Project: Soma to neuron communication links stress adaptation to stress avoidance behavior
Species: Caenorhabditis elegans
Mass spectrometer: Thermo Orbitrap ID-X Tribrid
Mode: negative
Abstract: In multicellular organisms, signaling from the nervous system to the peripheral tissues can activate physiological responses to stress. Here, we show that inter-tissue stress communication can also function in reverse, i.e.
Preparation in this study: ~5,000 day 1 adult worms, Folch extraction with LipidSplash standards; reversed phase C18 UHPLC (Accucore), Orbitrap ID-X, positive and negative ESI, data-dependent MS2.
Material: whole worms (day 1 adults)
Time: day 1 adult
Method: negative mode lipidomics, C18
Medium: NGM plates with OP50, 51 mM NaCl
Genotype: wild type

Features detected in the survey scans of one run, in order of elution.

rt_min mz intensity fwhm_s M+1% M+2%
0.60 443.1685 5.1e4 16 - -
0.63 433.1169 2.4e5 7 - -
0.63 473.2827 2.1e5 8 - -
0.63 314.0799 1.2e5 8 - -
0.63 254.0781 7.1e4 6 - -
0.63 267.0734 6.1e4 7 - -
0.63 323.0901 5.6e4 9 - -
0.66 274.0390 3.8e5 7 - -
0.66 282.0843 2.7e5 8 - -
0.66 436.2467 1.7e5 7 - -
0.66 317.1393 1.2e5 7 - -
0.66 460.1359 1.2e5 7 - -
0.66 293.0797 1.0e5 7 - -
0.66 477.1512 1.0e5 14 - -
0.66 293.1796 8.2e4 6 - -
0.66 313.1404 7.0e4 8 - -
0.66 333.1109 6.3e4 6 - -
0.69 449.1734 4.0e5 6 32 36
0.69 397.1565 2.4e5 9 - -
0.69 382.1285 2.4e5 7 - -
0.69 269.0432 1.1e5 6 - -
0.69 332.0588 9.2e4 7 - -
0.69 369.1253 8.3e4 7 - -
0.69 313.0993 8.2e4 7 - -
0.69 351.1213 7.8e4 10 - -
0.69 275.0691 7.5e4 7 - -
0.69 393.1684 5.5e4 10 - -
0.69 353.1369 5.2e4 10 - -
0.69 425.1581 4.9e4 9 - -
0.69 337.1059 4.8e4 8 - -
0.71 409.1634 9.9e4 13 - -
0.71 423.1790 5.7e4 15 - -
0.74 296.0822 2.8e5 6 - -
0.74 356.1030 2.2e5 10 - -
0.74 277.1079 8.4e4 16 - -
0.74 379.1532 7.4e4 9 - -
0.74 535.3123 6.8e4 21 - -
0.74 265.1081 5.1e4 16 - -
0.74 547.3121 4.6e4 24 - -
0.76 333.1488 3.4e5 6 - -
0.76 338.1244 1.9e5 6 - -
0.76 256.1553 1.5e5 12 - -
0.76 278.1033 1.4e5 6 - -
0.76 303.0848 1.3e5 8 - -
0.76 295.1184 7.9e4 28 - -
0.76 275.1288 5.9e4 17 - -
0.79 485.1926 3.2e5 9 26 -
0.79 351.2033 2.1e5 8 - -
0.79 297.1342 1.9e5 19 - -
0.79 414.2131 1.9e5 8 - -
0.79 346.1954 1.4e5 5 - -
0.79 282.1710 1.3e5 8 - -
0.79 314.2335 1.1e5 9 - -
0.79 347.1641 8.1e4 6 - -
0.79 319.1550 5.7e4 17 - -
0.79 568.4075 5.0e4 6 - -
0.81 261.1132 9.1e4 32 - -
0.81 625.4290 8.0e4 8 - -
0.81 659.4135 7.6e4 11 - -
0.81 616.4072 7.5e4 6 - -
0.81 602.3921 7.4e4 14 - -
0.81 293.1394 6.1e4 27 - -
0.81 451.2105 5.6e4 14 - -
0.84 424.1755 4.5e5 8 16 -
0.84 397.1565 3.5e5 8 - -
0.84 271.1913 3.0e5 9 - -
0.84 331.2124 2.6e5 9 15 -
0.84 263.1287 2.6e5 11 18 -
0.84 274.0389 2.5e5 6 - -
0.84 279.1236 2.5e5 12 20 -
0.84 274.1811 2.4e5 8 - -
0.84 253.1443 2.2e5 41 - -
0.84 639.4445 9.7e4 9 - -
0.84 433.1169 9.2e4 6 - -
0.84 460.1358 9.0e4 6 - -
0.84 261.1341 8.7e4 48 - -
0.84 673.4292 8.2e4 11 55 -
0.84 507.2366 7.6e4 6 - -
0.84 421.2004 7.4e4 8 - -
0.84 265.1442 7.0e4 18 - -
0.84 302.9848 5.3e4 11 - -
0.84 275.1035 5.1e4 6 - -
0.84 268.1916 4.8e4 12 - -
0.86 256.1916 3.0e5 11 - -
0.86 300.0255 2.1e5 9 - -
0.86 269.1393 1.7e5 34 - -
0.86 288.1967 1.4e5 8 - -
0.86 301.0230 1.3e5 9 - -
0.86 281.1394 1.3e5 22 - -
0.86 257.1756 1.1e5 15 - -
0.86 251.1287 9.8e4 15 - -
0.86 281.1757 9.3e4 40 - -
0.86 259.0873 8.6e4 8 - -
0.86 543.1979 8.5e4 6 - -
0.86 340.2125 7.9e4 11 - -
0.86 295.1551 7.4e4 27 - -
0.86 397.1403 5.8e4 15 - -
0.86 687.4449 5.6e4 8 - -
0.89 267.1600 1.2e5 27 - -
0.89 251.0774 1.0e5 6 - -
0.91 255.1600 1.4e5 32 - -
0.91 261.1031 7.1e4 6 - -
0.91 506.2520 6.9e4 9 - -
0.91 276.1968 5.6e4 6 - -
0.94 283.1913 1.9e5 34 - -
0.94 294.0692 1.7e5 18 - -
0.94 826.5427 1.5e5 11 48 -
0.94 311.0807 1.5e5 8 - -
0.94 347.0571 1.1e5 8 - -
0.94 323.1862 9.4e4 24 - -
0.94 383.2072 6.4e4 29 - -
0.94 457.1386 6.2e4 6 - -
0.94 291.9973 5.8e4 6 - -
0.94 282.2074 5.5e4 12 - -
0.96 309.1705 2.6e5 17 21 -
0.96 358.9927 1.4e5 11 27 -
0.96 385.2592 1.3e5 30 - -
0.96 377.0034 1.1e5 12 - -
0.96 351.2173 7.9e4 34 - -
0.96 347.1859 7.0e4 9 - -
0.96 365.1966 6.2e4 26 - -
0.96 307.1549 4.7e4 24 - -
1.01 373.0448 3.8e5 14 24 20
1.01 277.1444 2.8e5 8 - -
1.01 465.2341 2.0e5 24 - -
1.01 325.1655 1.3e5 38 - -
1.01 273.1706 1.0e5 27 - -
1.01 359.2435 7.9e4 24 - -
1.01 367.2121 6.8e4 35 - -
1.01 445.1863 6.0e4 8 - -
1.04 317.1393 3.7e5 8 - -
1.04 344.2440 1.2e5 9 - -
1.04 261.1705 5.2e4 27 - -
1.04 477.3062 4.7e4 26 - -
1.07 263.0646 2.3e5 11 - -
1.07 251.1650 1.2e5 14 - -
1.07 297.2069 8.1e4 81 - -
1.07 534.2276 7.5e4 6 - -
1.07 474.2856 6.9e4 30 - -
1.07 543.2232 6.1e4 8 - -
1.07 469.3166 6.0e4 17 - -
1.07 258.0230 6.0e4 12 - -
1.07 323.2226 5.8e4 29 - -
1.07 353.2329 5.5e4 29 - -
1.09 437.2399 2.0e5 12 - -
1.09 333.2070 2.0e5 15 - -
1.09 329.2332 1.4e5 27 - -
1.09 498.2625 1.4e5 9 - -
1.09 294.0738 1.0e5 8 - -
1.09 508.2672 1.0e5 9 - -
1.09 265.1807 9.9e4 17 - -
1.09 427.1971 9.5e4 17 - -
1.09 501.2337 8.9e4 8 - -
1.09 376.1875 8.6e4 8 - -
1.09 470.2313 8.5e4 9 - -
1.09 391.1605 7.5e4 107 - -
1.09 477.1964 6.6e4 17 - -
1.09 274.1012 6.2e4 20 - -
1.09 531.2450 6.2e4 20 - -
1.09 441.2853 6.0e4 43 - -
1.09 316.9787 5.7e4 17 - -
1.09 575.2705 5.0e4 11 - -
1.12 422.2309 4.5e5 8 - -
1.12 297.1065 2.3e5 9 - -
1.12 315.1811 1.9e5 32 - -
1.12 269.1756 1.8e5 32 - -
1.12 295.0669 1.5e5 8 - -
1.12 347.2071 1.5e5 12 - -
1.12 413.2904 1.3e5 14 - -
1.12 325.2018 1.3e5 20 - -
1.12 345.2278 1.2e5 17 - -
1.12 355.2484 1.2e5 15 - -
1.12 369.1914 1.2e5 14 - -
1.12 517.3015 1.1e5 11 - -
1.12 503.2493 1.0e5 11 - -
1.12 555.2653 9.6e4 14 - -
1.12 374.0761 9.3e4 15 - -
1.12 491.2860 8.9e4 14 - -
1.12 454.1926 8.8e4 17 - -
1.12 410.2216 8.6e4 6 - -
1.12 531.2808 8.5e4 20 - -
1.12 470.1874 8.5e4 15 - -
1.12 551.2708 7.9e4 20 - -
1.12 421.2259 7.8e4 15 - -
1.12 494.2234 7.2e4 21 - -
1.12 443.3009 7.1e4 23 - -
1.12 559.3125 6.6e4 15 - -
1.12 436.1820 6.6e4 24 - -
1.12 365.1814 6.3e4 17 - -
1.12 565.2862 6.0e4 15 - -
1.12 290.1325 5.3e4 18 - -
1.12 469.2443 5.3e4 14 - -
1.12 557.2960 4.8e4 18 - -
1.14 333.1553 4.2e5 29 27 -
1.14 473.2829 2.6e5 26 - -
1.14 387.2020 2.5e5 23 25 -
1.14 410.2308 2.5e5 6 29 -
1.14 285.2070 2.2e5 24 - -
1.14 416.0216 1.9e5 12 - -
1.14 477.2703 1.5e5 14 - -
